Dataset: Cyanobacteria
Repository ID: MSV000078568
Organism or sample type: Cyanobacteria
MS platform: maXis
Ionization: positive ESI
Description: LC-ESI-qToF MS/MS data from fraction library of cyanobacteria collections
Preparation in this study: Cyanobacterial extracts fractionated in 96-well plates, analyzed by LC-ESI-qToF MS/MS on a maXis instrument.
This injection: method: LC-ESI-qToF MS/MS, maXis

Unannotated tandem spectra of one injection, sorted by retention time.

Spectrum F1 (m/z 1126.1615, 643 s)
|m/z|RelativeIntensity|
|---:|---:|
|158.959|3|
|226.950|7|
|227.962|1|
|269.983|1|
|306.893|1|
|362.926|2|
|401.672|1|
|547.264|1|
|561.283|2|
|562.292|13|
|563.220|1|
|563.301|100|
|564.303|31|
|565.309|7|
|566.887|2|
|567.288|2|
|585.284|3|
|586.280|2|
|588.288|1|
|635.319|2|
|657.309|2|
|1043.367|1|

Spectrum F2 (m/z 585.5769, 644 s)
|m/z|RelativeIntensity|
|---:|---:|
|175.040|31|
|193.097|37|
|226.954|35|
|228.943|34|
|266.967|37|
|282.285|39|
|315.061|33|
|350.899|38|
|378.895|47|
|380.834|48|
|432.129|32|
|458.525|45|
|479.553|41|
|512.186|44|
|530.356|31|
|554.364|38|
|576.715|31|
|582.398|100|
|582.907|60|
|583.357|35|
|583.401|76|
|583.895|35|

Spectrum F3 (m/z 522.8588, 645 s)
|m/z|RelativeIntensity|
|---:|---:|
|127.035|24|
|154.915|26|
|158.962|23|
|165.164|23|
|168.069|27|
|198.055|22|
|226.949|22|
|235.212|20|
|268.302|22|
|270.310|100|
|271.325|20|
|294.319|26|
|322.283|23|
|357.137|24|
|388.849|47|
|456.861|20|
|480.543|21|
|483.316|23|
|483.925|23|
|506.514|25|
|520.433|22|
|520.591|38|

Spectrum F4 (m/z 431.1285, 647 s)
|m/z|RelativeIntensity|
|---:|---:|
|156.985|8|
|158.961|19|
|184.885|7|
|226.949|100|
|227.955|4|
|294.931|10|
|307.217|5|
|312.305|7|
|320.856|6|
|362.923|6|
|386.853|6|
|393.349|5|
|428.302|10|
|428.723|5|
|429.324|4|

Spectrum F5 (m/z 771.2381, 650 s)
|m/z|RelativeIntensity|
|---:|---:|
|62.062|9|
|159.961|9|
|161.090|9|
|216.915|9|
|226.949|100|
|294.937|12|
|295.785|8|
|306.116|9|
|349.269|9|
|362.921|26|
|374.385|9|
|417.023|15|
|430.915|47|
|432.916|8|
|469.933|9|
|473.072|13|
|487.946|8|
|498.900|28|
|566.887|15|
|634.878|10|
|702.870|8|
|768.547|9|

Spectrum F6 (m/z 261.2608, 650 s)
|m/z|RelativeIntensity|
|---:|---:|
|129.131|71|
|163.122|97|
|178.992|63|
|180.949|78|
|183.102|75|
|188.981|100|
|190.976|68|
|206.894|59|
|219.095|63|
|259.111|68|

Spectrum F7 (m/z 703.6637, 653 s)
|m/z|RelativeIntensity|
|---:|---:|
|158.963|35|
|177.161|9|
|185.132|10|
|226.951|95|
|269.226|10|
|287.238|10|
|362.927|29|
|363.924|10|
|430.914|100|
|431.905|10|
|470.240|11|
|498.900|17|
|513.213|8|
|566.892|18|
|601.281|10|
|602.286|12|
|603.285|14|
|615.259|12|
|634.880|10|
|671.298|10|
|701.403|15|
|701.519|10|

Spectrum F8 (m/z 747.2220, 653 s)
|m/z|RelativeIntensity|
|---:|---:|
|158.964|2|
|226.950|4|
|242.930|1|
|637.292|1|
|653.311|2|
|654.313|1|
|693.348|5|
|694.351|3|
|707.348|1|
|708.999|1|
|709.380|100|
|709.490|1|
|710.382|34|
|711.380|24|
|712.380|2|
|734.393|1|

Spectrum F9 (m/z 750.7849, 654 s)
|m/z|RelativeIntensity|
|---:|---:|
|226.949|1|
|653.319|1|
|693.353|2|
|694.358|1|
|695.350|2|
|709.382|100|
|710.385|48|
|711.383|52|
|712.384|21|
|713.389|3|
|746.843|1|
|747.846|2|

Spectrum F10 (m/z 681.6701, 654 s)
|m/z|RelativeIntensity|
|---:|---:|
|226.949|25|
|414.275|15|
|423.270|13|
|430.910|15|
|465.231|15|
|466.237|18|
|475.266|13|
|480.248|17|
|503.243|40|
|504.251|14|
|549.287|40|
|550.290|24|
|575.260|29|
|593.274|100|
|594.282|35|
|607.289|16|
|613.345|17|
|649.301|26|
|650.303|14|
|677.505|13|
|678.503|16|
|679.464|22|

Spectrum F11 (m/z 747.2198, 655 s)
|m/z|RelativeIntensity|
|---:|---:|
|226.952|4|
|294.945|1|
|318.198|1|
|333.288|1|
|336.924|1|
|472.910|1|
|563.905|1|
|633.006|1|
|653.327|4|
|693.354|6|
|694.349|1|
|695.352|2|
|709.382|100|
|709.844|1|
|710.386|36|
|711.380|23|
|711.635|1|
|714.141|1|
|743.725|1|
|745.191|1|
|745.428|3|
|745.591|1|

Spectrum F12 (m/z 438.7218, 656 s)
|m/z|RelativeIntensity|
|---:|---:|
|224.026|41|
|242.295|53|
|254.877|33|
|301.199|39|
|309.705|38|
|317.974|58|
|346.781|35|
|350.191|40|
|371.167|100|
|371.253|33|
|373.250|39|
|389.165|38|
|391.170|37|
|394.901|48|
|411.651|54|
|427.763|31|
|436.113|37|
|436.333|33|
|436.462|43|

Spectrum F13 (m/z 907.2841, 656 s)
|m/z|RelativeIntensity|
|---:|---:|
|158.962|19|
|162.990|7|
|226.951|100|
|265.104|7|
|294.935|15|
|325.056|7|
|362.924|16|
|430.912|14|
|441.295|11|
|456.839|16|
|498.897|11|
|515.930|8|
|632.244|8|
|634.872|10|
|702.860|15|
|715.945|7|
|770.857|14|
|804.780|7|
|810.276|8|
|838.836|13|
|903.574|9|
|904.573|7|

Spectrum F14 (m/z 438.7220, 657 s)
|m/z|RelativeIntensity|
|---:|---:|
|150.087|60|
|155.979|55|
|185.123|57|
|185.882|62|
|226.253|74|
|233.040|55|
|234.244|76|
|251.962|58|
|252.876|67|
|272.325|59|
|278.161|59|
|283.841|64|
|322.853|59|
|357.280|58|
|366.095|59|
|371.161|100|
|386.093|63|
|394.462|66|
|396.084|78|
|404.099|62|
|406.212|58|
|436.114|55|

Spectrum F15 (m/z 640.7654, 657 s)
|m/z|RelativeIntensity|
|---:|---:|
|95.084|67|
|132.987|72|
|159.033|58|
|185.985|64|
|226.948|99|
|272.200|59|
|305.061|53|
|329.236|68|
|352.824|53|
|404.928|54|
|420.220|58|
|430.925|58|
|469.151|56|
|485.272|54|
|558.134|58|
|622.482|55|
|637.247|58|
|637.315|74|
|638.231|54|
|638.474|100|
|638.685|66|
|638.982|91|

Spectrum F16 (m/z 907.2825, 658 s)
|m/z|RelativeIntensity|
|---:|---:|
|158.960|10|
|160.966|11|
|226.949|100|
|227.953|10|
|250.130|9|
|362.924|30|
|364.069|9|
|371.157|10|
|409.944|9|
|416.034|9|
|430.910|26|
|464.487|10|
|493.245|17|
|494.565|17|
|502.352|10|
|566.875|10|
|634.871|13|
|702.869|12|
|770.854|22|
|894.685|9|
|904.581|11|
|905.561|14|

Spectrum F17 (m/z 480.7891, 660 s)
|m/z|RelativeIntensity|
|---:|---:|
|158.962|36|
|206.050|20|
|223.092|18|
|227.965|23|
|233.080|18|
|242.279|25|
|253.136|18|
|256.262|40|
|256.305|23|
|272.201|18|
|299.351|19|
|324.393|20|
|344.868|19|
|352.881|18|
|413.210|25|
|441.294|100|
|441.502|25|
|447.066|18|
|450.232|19|
|477.354|28|
|477.750|18|
|478.311|29|

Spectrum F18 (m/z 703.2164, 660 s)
|m/z|RelativeIntensity|
|---:|---:|
|158.961|48|
|226.949|83|
|249.015|8|
|294.939|26|
|300.885|8|
|362.924|49|
|395.150|8|
|430.916|100|
|431.173|9|
|431.910|15|
|432.917|11|
|498.905|18|
|509.190|13|
|540.887|10|
|566.893|22|
|601.326|8|
|634.879|10|
|655.274|14|
|700.748|9|
|701.332|31|
|701.392|26|
|701.480|9|

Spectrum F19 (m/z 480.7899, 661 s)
|m/z|RelativeIntensity|
|---:|---:|
|158.963|49|
|171.136|44|
|215.122|52|
|242.279|47|
|242.924|73|
|256.261|73|
|269.114|49|
|277.061|48|
|282.318|54|
|284.905|44|
|338.377|44|
|361.087|44|
|371.163|47|
|410.968|46|
|422.720|48|
|425.318|45|
|441.295|80|
|464.513|66|
|477.245|45|
|477.345|46|
|477.419|48|
|478.313|100|

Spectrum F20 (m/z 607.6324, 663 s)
|m/z|RelativeIntensity|
|---:|---:|
|197.974|28|
|226.953|41|
|336.927|57|
|340.331|24|
|362.921|29|
|401.936|31|
|430.907|24|
|435.224|25|
|439.145|35|
|448.217|29|
|461.229|32|
|462.233|29|
|472.333|24|
|511.559|26|
|535.312|27|
|561.284|100|
|562.292|65|
|576.910|27|
|604.407|35|
|605.338|22|
|605.419|50|
|606.040|26|

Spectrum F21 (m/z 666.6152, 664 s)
|m/z|RelativeIntensity|
|---:|---:|
|158.962|13|
|226.949|29|
|346.789|9|
|362.920|42|
|423.703|10|
|430.913|30|
|489.895|9|
|498.894|12|
|592.324|29|
|593.330|9|
|594.333|25|
|628.302|13|
|629.317|15|
|630.301|58|
|631.302|14|
|632.306|28|
|633.313|15|
|634.878|10|
|642.153|8|
|648.710|13|
|664.283|100|
|664.469|10|

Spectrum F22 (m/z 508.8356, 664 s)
|m/z|RelativeIntensity|
|---:|---:|
|226.952|53|
|248.121|35|
|254.287|57|
|256.130|41|
|256.302|53|
|257.300|48|
|270.318|39|
|282.312|100|
|284.295|36|
|306.924|34|
|326.342|35|
|338.384|36|
|372.155|34|
|378.895|38|
|381.762|41|
|424.133|33|
|437.868|43|
|440.057|38|
|441.295|80|
|487.700|34|
|506.526|68|
|506.578|74|

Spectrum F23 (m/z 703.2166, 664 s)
|m/z|RelativeIntensity|
|---:|---:|
|91.862|8|
|158.963|32|
|177.160|7|
|226.949|100|
|243.035|8|
|338.308|7|
|345.156|13|
|362.925|34|
|430.914|79|
|498.902|11|
|509.186|10|
|556.244|7|
|557.259|7|
|560.260|7|
|566.888|17|
|568.824|8|
|600.273|7|
|634.866|22|
|638.262|7|
|656.301|14|
|657.288|8|
|701.329|72|

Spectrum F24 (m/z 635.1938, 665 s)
|m/z|RelativeIntensity|
|---:|---:|
|158.962|20|
|159.969|11|
|226.948|100|
|257.115|11|
|285.134|12|
|294.938|15|
|362.924|64|
|430.910|61|
|431.917|17|
|459.213|11|
|498.898|22|
|535.265|16|
|561.280|30|
|562.292|21|
|563.293|12|
|564.307|18|
|598.258|31|
|599.256|18|
|600.250|26|
|600.289|13|
|602.252|13|
|633.424|25|

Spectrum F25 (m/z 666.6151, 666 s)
|m/z|RelativeIntensity|
|---:|---:|
|158.964|9|
|226.949|30|
|228.960|4|
|294.936|9|
|322.875|4|
|362.924|18|
|430.908|8|
|498.898|6|
|566.888|5|
|592.321|19|
|593.327|5|
|594.326|15|
|596.321|4|
|628.303|19|
|629.308|5|
|630.302|20|
|631.308|7|
|632.303|7|
|633.299|4|
|663.477|8|
|663.760|4|
|664.283|100|

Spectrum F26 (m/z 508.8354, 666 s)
|m/z|RelativeIntensity|
|---:|---:|
|107.964|30|
|147.116|28|
|226.948|45|
|228.232|39|
|255.283|27|
|258.283|32|
|262.867|32|
|282.316|47|
|306.891|35|
|369.155|28|
|372.161|53|
|373.207|30|
|424.039|36|
|438.242|32|
|439.143|83|
|465.010|28|
|466.350|27|
|492.538|41|
|506.562|52|
|506.804|41|
|507.077|27|
|507.323|100|

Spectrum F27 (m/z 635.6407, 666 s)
|m/z|RelativeIntensity|
|---:|---:|
|158.962|60|
|173.154|12|
|226.949|89|
|247.203|12|
|301.213|12|
|312.301|11|
|362.925|93|
|363.924|15|
|430.909|100|
|498.897|16|
|535.269|14|
|561.284|28|
|562.284|16|
|563.295|23|
|564.299|17|
|590.303|15|
|598.257|22|
|599.255|19|
|599.366|15|
|600.249|24|
|603.253|15|
|633.419|33|

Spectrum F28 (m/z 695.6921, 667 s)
|m/z|RelativeIntensity|
|---:|---:|
|158.961|9|
|184.880|7|
|226.951|19|
|362.936|9|
|422.883|14|
|461.234|9|
|492.236|6|
|503.245|14|
|504.247|9|
|549.284|15|
|550.291|19|
|593.273|100|
|594.274|30|
|595.284|7|
|648.307|7|
|649.300|11|
|671.473|7|
|691.798|7|
|692.456|12|
|693.244|23|
|693.468|7|
|693.811|7|

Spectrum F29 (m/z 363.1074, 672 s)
|m/z|RelativeIntensity|
|---:|---:|
|74.956|4|
|90.973|3|
|122.074|6|
|156.985|4|
|158.963|64|
|159.958|4|
|161.014|3|
|184.885|3|
|191.100|4|
|226.950|100|
|227.951|6|
|234.205|4|
|249.150|4|
|286.311|4|
|290.172|4|
|293.210|4|
|315.153|4|
|320.861|4|
|322.975|4|
|360.358|4|
|361.145|6|
|361.226|4|

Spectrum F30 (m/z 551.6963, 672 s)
|m/z|RelativeIntensity|
|---:|---:|
|156.071|94|
|209.042|100|
|212.234|82|
|226.954|96|
|245.127|80|
|254.280|80|
|269.310|98|
|282.312|78|
|371.150|80|
|394.221|75|
|434.203|78|
|439.180|82|
|445.168|84|
|455.311|75|
|455.347|82|
|466.127|100|
|493.553|94|
|495.327|94|
|509.316|80|
|516.775|92|
|548.839|100|
|549.613|84|

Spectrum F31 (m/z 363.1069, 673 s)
|m/z|RelativeIntensity|
|---:|---:|
|81.942|4|
|147.114|4|
|158.918|4|
|158.962|91|
|159.966|4|
|160.967|5|
|162.036|4|
|203.838|5|
|205.115|5|
|226.952|100|
|227.955|8|
|252.882|5|
|256.841|5|
|299.000|3|
|322.976|5|
|329.091|4|
|330.233|4|
|360.320|4|
|361.119|5|
|361.157|5|
|361.197|4|
|361.376|5|

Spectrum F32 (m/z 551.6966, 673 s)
|m/z|RelativeIntensity|
|---:|---:|
|226.953|100|
|254.284|72|
|270.310|35|
|299.355|37|
|306.893|43|
|311.923|36|
|320.859|40|
|362.928|36|
|423.262|35|
|450.926|42|
|464.497|38|
|481.892|42|
|488.448|45|
|492.544|42|
|493.568|35|
|503.255|39|
|520.310|42|
|539.182|40|
|544.388|48|
|548.345|38|
|548.849|58|
|549.614|47|

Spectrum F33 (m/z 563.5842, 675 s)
|m/z|RelativeIntensity|
|---:|---:|
|158.963|53|
|187.190|14|
|226.950|100|
|288.126|15|
|294.941|32|
|346.019|14|
|362.818|15|
|362.929|88|
|363.927|21|
|369.355|15|
|430.911|60|
|447.210|20|
|458.862|19|
|461.231|37|
|491.840|17|
|507.285|29|
|508.267|27|
|535.267|25|
|535.314|39|
|536.293|19|
|561.283|29|
|561.392|27|

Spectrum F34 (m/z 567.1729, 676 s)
|m/z|RelativeIntensity|
|---:|---:|
|151.010|9|
|158.964|43|
|226.950|100|
|228.230|15|
|235.135|10|
|294.936|27|
|295.258|10|
|296.960|9|
|339.183|11|
|362.924|68|
|363.926|13|
|430.912|20|
|436.259|15|
|502.567|9|
|535.300|10|
|536.266|17|
|563.379|10|
|564.208|17|
|564.305|22|
|565.206|14|
|565.307|18|
|565.606|10|

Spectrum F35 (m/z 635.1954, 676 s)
|m/z|RelativeIntensity|
|---:|---:|
|158.961|35|
|226.950|100|
|272.698|10|
|285.228|10|
|287.153|9|
|294.932|15|
|296.329|9|
|312.323|9|
|362.924|61|
|363.925|12|
|364.928|15|
|430.912|97|
|460.243|10|
|498.902|11|
|523.605|10|
|563.296|17|
|573.412|10|
|600.276|10|
|632.216|9|
|632.293|36|
|633.441|22|
|633.513|10|

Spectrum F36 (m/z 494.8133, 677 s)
|m/z|RelativeIntensity|
|---:|---:|
|113.131|11|
|153.088|13|
|158.961|20|
|160.074|12|
|226.950|100|
|240.264|14|
|242.242|13|
|242.281|25|
|270.313|26|
|321.151|14|
|328.145|12|
|363.948|12|
|367.945|15|
|453.795|16|
|455.312|28|
|456.312|14|
|457.115|14|
|489.340|13|
|490.807|17|
|492.542|19|
|492.943|13|
|493.304|19|

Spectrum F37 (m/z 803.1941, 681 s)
|m/z|RelativeIntensity|
|---:|---:|
|158.962|12|
|159.969|7|
|226.949|100|
|258.966|5|
|278.173|7|
|353.791|6|
|362.925|16|
|430.912|24|
|468.800|8|
|492.291|6|
|495.572|6|
|498.903|23|
|508.398|7|
|514.260|7|
|534.522|5|
|598.853|6|
|622.488|6|
|635.873|6|
|669.229|6|
|702.867|6|
|799.621|7|
|801.678|6|

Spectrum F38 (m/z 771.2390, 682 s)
|m/z|RelativeIntensity|
|---:|---:|
|109.082|8|
|158.962|31|
|226.950|100|
|294.935|21|
|298.987|9|
|338.115|9|
|362.927|54|
|430.914|67|
|432.918|13|
|432.966|10|
|498.903|42|
|499.904|11|
|500.917|9|
|566.889|45|
|608.301|8|
|634.878|75|
|635.887|15|
|702.866|31|
|704.430|9|
|736.477|9|
|768.306|11|
|768.739|9|

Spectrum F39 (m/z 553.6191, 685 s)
|m/z|RelativeIntensity|
|---:|---:|
|158.961|3|
|226.953|3|
|232.127|3|
|362.935|3|
|441.219|7|
|452.480|3|
|455.319|5|
|460.128|3|
|464.529|3|
|485.354|3|
|497.277|100|
|498.281|37|
|498.364|3|
|499.284|6|
|500.290|3|
|550.358|3|
|550.625|9|
|550.747|3|
|551.349|8|
|551.630|10|
|551.842|5|
|553.616|4|

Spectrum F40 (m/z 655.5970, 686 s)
|m/z|RelativeIntensity|
|---:|---:|
|185.137|13|
|226.949|42|
|243.169|14|
|388.855|16|
|459.209|13|
|493.180|25|
|495.192|14|
|507.190|13|
|539.398|13|
|559.266|36|
|560.270|20|
|567.208|15|
|568.226|17|
|595.245|100|
|596.251|52|
|597.243|47|
|598.245|23|
|619.294|16|
|620.291|40|
|652.257|23|
|653.256|21|
|653.453|15|

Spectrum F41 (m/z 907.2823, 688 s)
|m/z|RelativeIntensity|
|---:|---:|
|151.081|9|
|158.963|17|
|226.949|100|
|227.944|8|
|357.275|8|
|362.924|36|
|430.915|28|
|480.524|9|
|498.903|12|
|537.221|12|
|566.896|10|
|583.235|9|
|591.260|15|
|613.231|9|
|632.250|11|
|634.881|15|
|702.859|24|
|770.848|16|
|838.833|12|
|865.514|8|
|903.569|10|
|904.564|9|

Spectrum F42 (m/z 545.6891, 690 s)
|m/z|RelativeIntensity|
|---:|---:|
|152.935|62|
|188.988|54|
|226.945|88|
|235.120|71|
|270.978|61|
|276.972|50|
|399.756|63|
|431.897|51|
|434.954|49|
|478.847|54|
|480.014|47|
|481.255|86|
|489.477|67|
|502.495|38|
|503.500|55|
|511.307|47|
|543.343|66|
|543.382|100|

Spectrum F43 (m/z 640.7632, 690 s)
|m/z|RelativeIntensity|
|---:|---:|
|136.135|52|
|204.084|47|
|226.949|100|
|232.898|42|
|283.259|59|
|287.231|52|
|333.211|51|
|333.948|40|
|359.203|41|
|363.261|50|
|461.978|41|
|509.199|45|
|569.427|41|
|602.288|60|
|604.826|44|
|606.335|42|
|606.868|48|
|606.912|44|
|608.884|44|
|625.309|45|
|637.443|53|
|638.341|69|

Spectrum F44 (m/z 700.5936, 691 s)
|m/z|RelativeIntensity|
|---:|---:|
|158.965|43|
|226.949|83|
|359.826|10|
|362.929|24|
|430.912|100|
|459.249|10|
|461.922|10|
|498.893|29|
|566.893|31|
|620.306|18|
|628.285|13|
|639.204|14|
|662.264|30|
|664.269|64|
|665.276|27|
|666.266|22|
|669.464|15|
|670.458|10|
|697.652|13|
|698.244|28|
|698.480|21|
|698.995|21|

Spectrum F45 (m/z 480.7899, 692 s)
|m/z|RelativeIntensity|
|---:|---:|
|181.970|48|
|218.104|46|
|224.229|48|
|242.276|48|
|242.921|62|
|254.281|56|
|256.267|100|
|256.293|72|
|271.319|47|
|275.279|48|
|284.296|52|
|296.330|68|
|353.397|56|
|353.914|66|
|371.158|54|
|411.114|53|
|414.279|47|
|439.139|56|
|441.298|64|
|442.295|61|
|464.471|56|
|465.518|49|

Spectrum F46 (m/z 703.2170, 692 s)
|m/z|RelativeIntensity|
|---:|---:|
|158.963|59|
|226.950|100|
|294.938|15|
|362.924|27|
|390.749|12|
|430.914|97|
|431.915|14|
|498.897|21|
|566.889|27|
|579.935|11|
|626.290|14|
|628.285|19|
|629.296|12|
|630.274|11|
|634.874|12|
|641.193|15|
|664.269|24|
|665.261|19|
|666.264|18|
|699.219|15|
|700.240|48|
|701.225|44|

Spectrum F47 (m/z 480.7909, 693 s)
|m/z|RelativeIntensity|
|---:|---:|
|111.117|61|
|222.887|65|
|226.947|63|
|235.795|57|
|243.936|59|
|245.059|59|
|256.267|93|
|258.263|66|
|268.146|65|
|295.950|78|
|347.241|68|
|353.098|55|
|408.826|58|
|441.290|59|
|442.297|63|
|442.344|68|
|445.013|66|
|445.778|68|
|462.342|66|
|464.508|100|
|466.269|58|
|478.515|82|

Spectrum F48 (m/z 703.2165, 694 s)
|m/z|RelativeIntensity|
|---:|---:|
|158.963|62|
|218.086|9|
|226.950|90|
|234.928|10|
|286.928|9|
|313.277|9|
|362.926|38|
|430.914|100|
|498.902|38|
|566.888|18|
|566.942|9|
|567.887|16|
|634.882|12|
|635.436|9|
|664.258|11|
|667.263|14|
|669.468|10|
|669.976|9|
|670.995|9|
|671.495|9|
|699.509|15|
|701.006|10|

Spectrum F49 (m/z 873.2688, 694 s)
|m/z|RelativeIntensity|
|---:|---:|
|90.992|9|
|155.071|10|
|226.951|100|
|265.957|11|
|294.938|17|
|352.829|9|
|430.915|42|
|431.914|13|
|469.351|11|
|565.290|9|
|566.885|15|
|566.936|10|
|567.312|9|
|591.257|11|
|593.278|20|
|605.894|9|
|634.370|11|
|652.390|14|
|664.670|9|
|670.449|10|
|702.865|16|
|824.785|9|

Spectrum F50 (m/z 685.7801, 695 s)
|m/z|RelativeIntensity|
|---:|---:|
|97.065|28|
|150.094|25|
|158.961|35|
|226.952|96|
|236.253|27|
|243.939|30|
|333.208|34|
|362.922|71|
|379.248|25|
|411.159|25|
|430.920|43|
|433.429|31|
|447.905|25|
|448.298|27|
|547.982|34|
|551.944|29|
|558.456|26|
|606.369|29|
|683.432|100|
|683.617|28|
|683.661|26|
|684.072|26|

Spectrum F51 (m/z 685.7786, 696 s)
|m/z|RelativeIntensity|
|---:|---:|
|129.983|21|
|145.057|22|
|158.964|25|
|226.952|69|
|227.140|26|
|294.948|30|
|314.176|21|
|344.935|23|
|378.903|22|
|379.921|27|
|388.844|23|
|429.099|22|
|430.910|33|
|569.072|26|
|617.464|21|
|621.472|36|
|622.460|26|
|633.601|26|
|652.272|21|
|682.561|29|
|683.438|100|
|684.195|25|

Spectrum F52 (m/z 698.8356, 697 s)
|m/z|RelativeIntensity|
|---:|---:|
|92.055|10|
|158.963|16|
|175.140|7|
|226.949|100|
|294.934|14|
|312.299|10|
|362.926|21|
|430.913|60|
|431.921|7|
|498.902|31|
|525.305|10|
|566.293|8|
|566.891|53|
|567.891|10|
|577.318|7|
|629.331|9|
|634.883|15|
|695.422|8|
|695.515|13|
|695.622|8|
|697.014|9|
|697.323|10|

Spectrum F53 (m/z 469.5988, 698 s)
|m/z|RelativeIntensity|
|---:|---:|
|109.098|7|
|158.973|7|
|173.828|6|
|200.949|7|
|226.951|12|
|235.132|6|
|265.961|9|
|266.987|7|
|268.964|6|
|280.133|8|
|333.015|7|
|353.685|6|
|365.396|6|
|407.222|7|
|427.274|6|
|432.257|7|
|466.321|7|
|466.533|100|
|466.821|11|
|467.304|13|
|467.352|9|
|467.535|78|

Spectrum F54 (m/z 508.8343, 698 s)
|m/z|RelativeIntensity|
|---:|---:|
|126.895|49|
|132.987|57|
|176.142|50|
|206.891|49|
|254.287|50|
|256.267|63|
|280.866|49|
|282.313|89|
|283.321|59|
|303.115|51|
|342.187|57|
|371.157|100|
|371.345|57|
|372.156|61|
|383.311|51|
|439.155|88|
|464.123|56|
|467.352|60|
|471.372|52|
|476.298|51|
|506.541|93|
|507.308|57|

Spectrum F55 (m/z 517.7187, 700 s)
|m/z|RelativeIntensity|
|---:|---:|
|156.980|37|
|158.963|36|
|162.947|44|
|175.957|36|
|216.924|38|
|226.953|90|
|229.229|43|
|243.939|79|
|277.177|37|
|285.884|44|
|313.066|39|
|318.944|61|
|379.919|48|
|400.903|37|
|476.529|42|
|477.377|37|
|500.420|49|
|514.529|48|
|515.359|100|
|515.445|81|
|515.535|59|
|515.672|37|

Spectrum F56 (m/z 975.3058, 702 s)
|m/z|RelativeIntensity|
|---:|---:|
|158.962|14|
|194.079|10|
|226.948|100|
|273.973|10|
|294.932|22|
|296.089|9|
|352.925|10|
|354.894|10|
|362.924|30|
|430.908|33|
|467.532|9|
|498.903|14|
|517.380|9|
|522.600|9|
|549.271|18|
|566.873|10|
|579.828|9|
|664.242|9|
|702.865|33|
|838.830|26|
|970.636|12|
|973.705|18|

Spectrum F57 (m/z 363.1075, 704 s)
|m/z|RelativeIntensity|
|---:|---:|
|75.895|4|
|90.977|11|
|91.980|4|
|138.884|5|
|150.031|5|
|158.878|5|
|158.915|4|
|158.963|88|
|190.981|5|
|225.972|4|
|226.841|4|
|226.950|100|
|227.951|10|
|242.867|5|
|251.915|5|
|261.028|4|
|293.070|5|
|294.209|4|
|295.939|5|
|361.142|7|
|361.197|7|
|361.266|4|

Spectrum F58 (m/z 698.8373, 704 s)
|m/z|RelativeIntensity|
|---:|---:|
|144.131|12|
|158.962|20|
|226.949|100|
|227.955|13|
|270.971|21|
|311.289|13|
|362.926|35|
|422.888|21|
|430.764|12|
|430.914|90|
|498.897|44|
|566.888|39|
|634.874|17|
|641.240|13|
|658.344|19|
|659.336|23|
|660.334|15|
|661.331|20|
|695.313|27|
|696.307|55|
|697.011|18|
|697.319|32|

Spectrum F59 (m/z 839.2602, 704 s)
|m/z|RelativeIntensity|
|---:|---:|
|158.962|46|
|200.950|12|
|209.218|10|
|226.949|100|
|226.978|11|
|228.955|9|
|270.198|9|
|294.932|18|
|362.925|23|
|430.914|44|
|465.153|12|
|473.834|9|
|498.893|19|
|565.243|19|
|566.884|32|
|634.876|29|
|702.865|51|
|703.856|19|
|704.872|9|
|770.845|10|
|772.484|17|
|837.576|12|

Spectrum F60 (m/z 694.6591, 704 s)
|m/z|RelativeIntensity|
|---:|---:|
|158.962|12|
|195.084|12|
|226.949|27|
|418.961|13|
|420.881|12|
|620.362|31|
|622.360|36|
|623.353|16|
|624.365|18|
|656.331|84|
|657.339|42|
|658.333|56|
|659.341|51|
|660.328|13|
|660.373|16|
|691.268|32|
|691.460|28|
|691.506|15|
|691.795|21|
|692.312|100|
|692.387|15|
|692.455|20|
